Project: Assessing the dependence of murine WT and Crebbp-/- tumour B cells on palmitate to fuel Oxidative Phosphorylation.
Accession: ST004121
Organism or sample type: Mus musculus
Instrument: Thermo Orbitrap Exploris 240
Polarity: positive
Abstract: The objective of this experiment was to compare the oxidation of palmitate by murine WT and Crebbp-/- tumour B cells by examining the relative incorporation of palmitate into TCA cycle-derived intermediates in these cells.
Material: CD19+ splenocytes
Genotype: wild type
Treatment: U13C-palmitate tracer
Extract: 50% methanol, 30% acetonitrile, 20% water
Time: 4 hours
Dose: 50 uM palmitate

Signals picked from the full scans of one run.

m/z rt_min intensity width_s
344.228 2.56 7.1e4 18
406.222 2.56 7.1e4 61
468.390 2.56 7.0e4 22
267.195 2.56 6.2e4 73
285.206 2.56 4.8e4 40
402.250 2.56 4.6e4 16
193.122 2.56 4.6e4 14
176.120 2.56 4.5e4 9
392.207 2.56 4.3e4 33
832.241 2.56 4.2e4 26
410.218 2.56 4.0e4 13
178.159 2.58 4.7e5 22
195.123 2.58 3.9e5 14
256.166 2.58 2.1e5 7
174.128 2.58 2.1e5 14
221.170 2.58 2.1e5 6
86.097 2.58 1.9e5 19
370.234 2.58 1.6e5 28
254.150 2.58 1.3e5 6
269.211 2.58 1.2e5 57
144.982 2.58 1.1e5 39
366.211 2.58 1.1e5 23
266.233 2.58 1.1e5 25
380.337 2.58 9.5e4 25
198.128 2.58 8.8e4 22
133.076 2.58 8.7e4 6
251.091 2.58 7.4e4 32
230.118 2.58 6.7e4 17
133.079 2.58 6.6e4 18
243.159 2.58 6.4e4 27
494.361 2.58 5.4e4 5
492.187 2.58 5.1e4 55
432.281 2.58 4.9e4 19
285.181 2.58 4.7e4 14
244.191 2.59 9.9e5 4
226.180 2.59 7.5e5 4
735.460 2.59 7.0e5 4
416.396 2.59 6.7e5 4
546.354 2.59 6.3e5 5
168.123 2.59 4.9e5 4
